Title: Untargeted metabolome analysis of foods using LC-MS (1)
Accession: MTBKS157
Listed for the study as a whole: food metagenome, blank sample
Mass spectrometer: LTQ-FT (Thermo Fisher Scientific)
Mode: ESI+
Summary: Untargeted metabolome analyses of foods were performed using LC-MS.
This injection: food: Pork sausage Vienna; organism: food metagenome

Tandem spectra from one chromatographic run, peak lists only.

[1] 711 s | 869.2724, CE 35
strong (>30%): 527.204
medium (5-30%): 706.600 705.392 545.527 544.440
weak (<5%): 364.164

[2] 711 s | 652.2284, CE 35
strong (>30%): 491.056 490.286 325.869 324.839
medium (5-30%): 635.279 567.384 528.260 505.985 505.017 488.228 487.128 473.137 421.803 420.692 342.914 311.178 310.185 289.066

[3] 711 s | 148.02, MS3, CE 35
strong (>30%): 129.947
medium (5-30%): 101.964

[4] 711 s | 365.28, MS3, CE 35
strong (>30%): 305.193 203.162
medium (5-30%): 347.309 98.719

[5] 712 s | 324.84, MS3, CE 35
strong (>30%): 313.220 257.794
medium (5-30%): 163.056

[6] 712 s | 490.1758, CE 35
strong (>30%): 148.049
medium (5-30%): 366.150 361.394 149.055
weak (<5%): 362.388

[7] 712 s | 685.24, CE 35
strong (>30%): 666.746 648.993 504.909 486.595 325.032
medium (5-30%): 648.229 289.007
weak (<5%): 487.375 485.540 343.210

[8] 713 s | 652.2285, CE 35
strong (>30%): 486.694 326.059 324.945
medium (5-30%): 635.185 491.025 489.872 472.078 342.783 311.213 309.987 288.721 270.974
weak (<5%): 504.882 487.788 473.223 469.975 364.887 339.351

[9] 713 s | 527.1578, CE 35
strong (>30%): 365.164
medium (5-30%): 509.308 467.227 347.153

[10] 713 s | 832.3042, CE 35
strong (>30%): 671.183
medium (5-30%): 572.286 365.111

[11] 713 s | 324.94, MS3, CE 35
strong (>30%): 288.664 237.523

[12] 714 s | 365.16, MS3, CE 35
strong (>30%): 347.203 305.137 203.062
medium (5-30%): 335.133 275.177 185.051

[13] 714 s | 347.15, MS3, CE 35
strong (>30%): 184.957
medium (5-30%): 329.010 304.886 203.098 167.096

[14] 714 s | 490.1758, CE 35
strong (>30%): 149.100 147.958
medium (5-30%): 474.125 473.390 366.155 327.978 265.057
weak (<5%): 378.323 336.326

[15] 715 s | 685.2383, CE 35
strong (>30%): 509.334 463.374 352.172 343.097

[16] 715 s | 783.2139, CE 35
strong (>30%): 678.535 633.954 584.658
medium (5-30%): 738.830

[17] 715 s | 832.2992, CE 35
strong (>30%): 671.406 347.126
medium (5-30%): 760.426 581.476 509.084 500.508

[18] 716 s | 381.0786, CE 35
strong (>30%): 218.875 201.076
medium (5-30%): 363.269 283.271
weak (<5%): 309.101

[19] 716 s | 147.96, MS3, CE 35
strong (>30%): 129.880 101.900
medium (5-30%): 130.870

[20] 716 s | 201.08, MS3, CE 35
strong (>30%): 187.143

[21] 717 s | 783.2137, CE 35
strong (>30%): 641.562 603.015

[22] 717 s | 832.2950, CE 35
strong (>30%): 794.949 671.477 509.528
medium (5-30%): 816.608 773.418 726.414 657.173 550.285

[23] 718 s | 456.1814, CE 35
strong (>30%): 437.200 386.373 336.889 276.013 233.829
medium (5-30%): 381.435 294.130

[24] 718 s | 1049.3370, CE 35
strong (>30%): 783.918

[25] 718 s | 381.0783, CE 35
strong (>30%): 218.776 201.047
medium (5-30%): 363.405 345.238 327.075 151.019
weak (<5%): 362.231 212.045

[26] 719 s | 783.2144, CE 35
strong (>30%): 766.229 321.229
medium (5-30%): 299.086

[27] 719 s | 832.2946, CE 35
strong (>30%): 773.530 768.962 671.229 509.588

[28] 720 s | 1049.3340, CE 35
strong (>30%): 989.743 877.917 705.881

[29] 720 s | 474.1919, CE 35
strong (>30%): 359.135 313.157

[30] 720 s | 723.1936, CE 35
strong (>30%): 713.678 677.520 259.068
medium (5-30%): 663.407 528.253
weak (<5%): 455.949

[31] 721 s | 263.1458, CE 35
strong (>30%): 131.961

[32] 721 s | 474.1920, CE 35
strong (>30%): 311.145 257.606 231.160

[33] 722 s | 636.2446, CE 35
strong (>30%): 294.488
medium (5-30%): 538.181

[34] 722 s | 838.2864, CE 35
strong (>30%): 779.366 749.449 551.648 510.202 463.751 403.663 259.287
medium (5-30%): 271.340

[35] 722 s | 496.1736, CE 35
strong (>30%): 365.157
weak (<5%): 153.909

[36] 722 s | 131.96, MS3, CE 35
strong (>30%): 89.976

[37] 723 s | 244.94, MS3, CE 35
strong (>30%): 227.015 131.880

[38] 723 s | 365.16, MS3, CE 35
strong (>30%): 203.060 185.069

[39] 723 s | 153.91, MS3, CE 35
strong (>30%): 135.945

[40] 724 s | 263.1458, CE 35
strong (>30%): 132.005

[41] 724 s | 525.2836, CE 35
strong (>30%): 393.768 262.914
medium (5-30%): 392.977
weak (<5%): 506.829

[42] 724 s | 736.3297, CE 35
strong (>30%): 735.728

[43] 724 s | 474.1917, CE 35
strong (>30%): 456.514 438.168

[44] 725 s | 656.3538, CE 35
strong (>30%): 637.969 525.672 404.688 313.709 296.075
medium (5-30%): 630.367 543.070 524.423

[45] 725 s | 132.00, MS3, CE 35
strong (>30%): 89.894
weak (<5%): 114.933 86.841

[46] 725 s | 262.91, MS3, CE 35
strong (>30%): 132.057

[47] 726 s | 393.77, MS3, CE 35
strong (>30%): 262.942

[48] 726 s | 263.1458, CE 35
strong (>30%): 131.925

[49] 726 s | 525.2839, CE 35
strong (>30%): 393.769 262.911
medium (5-30%): 393.016

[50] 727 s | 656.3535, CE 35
strong (>30%): 524.879 393.910
medium (5-30%): 430.306
weak (<5%): 262.913

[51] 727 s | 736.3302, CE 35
strong (>30%): 699.875 689.405 604.828 569.125
medium (5-30%): 691.970 603.794 481.911 473.720 392.176
weak (<5%): 455.226

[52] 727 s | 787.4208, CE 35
strong (>30%): 650.383 525.232 437.393

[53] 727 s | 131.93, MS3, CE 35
strong (>30%): 89.912
weak (<5%): 114.946

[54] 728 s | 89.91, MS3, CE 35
strong (>30%): 52.391

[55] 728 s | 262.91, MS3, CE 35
strong (>30%): 132.045

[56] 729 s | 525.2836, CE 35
strong (>30%): 393.770 262.932
medium (5-30%): 393.075
weak (<5%): 506.873

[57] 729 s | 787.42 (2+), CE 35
strong (>30%): 1289.994
medium (5-30%): 1095.575

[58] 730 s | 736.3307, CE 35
strong (>30%): 699.941 366.265

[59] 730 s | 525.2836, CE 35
strong (>30%): 394.778 393.760 264.034 262.915
medium (5-30%): 393.029 365.242
weak (<5%): 509.282 467.389 347.208

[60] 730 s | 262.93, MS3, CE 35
strong (>30%): 132.048

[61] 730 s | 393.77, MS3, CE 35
strong (>30%): 262.799 182.431

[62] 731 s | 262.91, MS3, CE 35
strong (>30%): 132.003

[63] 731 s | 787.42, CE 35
strong (>30%): 751.004 713.385 655.883 629.353 524.933
medium (5-30%): 701.914 600.471 486.305

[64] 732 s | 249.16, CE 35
strong (>30%): 117.930

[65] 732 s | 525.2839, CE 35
strong (>30%): 394.785 393.680 365.240 263.955 262.935
medium (5-30%): 509.173 467.227 347.193
weak (<5%): 507.724 305.039

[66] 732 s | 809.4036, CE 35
strong (>30%): 750.047 689.366 553.676 447.334

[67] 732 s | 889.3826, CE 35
strong (>30%): 806.875 652.761

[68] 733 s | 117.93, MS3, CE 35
strong (>30%): 58.949

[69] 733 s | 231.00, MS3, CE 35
strong (>30%): 213.049 141.017 84.919
medium (5-30%): 148.013

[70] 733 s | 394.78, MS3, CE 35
strong (>30%): 271.390 263.135

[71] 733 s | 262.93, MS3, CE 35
strong (>30%): 131.980
weak (<5%): 65.790

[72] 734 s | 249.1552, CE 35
strong (>30%): 117.958

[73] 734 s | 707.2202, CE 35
strong (>30%): 365.287
medium (5-30%): 615.267 425.238 364.031
weak (<5%): 668.405 575.253 448.266 445.080 367.261

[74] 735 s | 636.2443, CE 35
strong (>30%): 515.851 511.013 505.159
medium (5-30%): 617.875 600.146 556.619 518.120 494.031 489.958 357.995 293.827 292.971
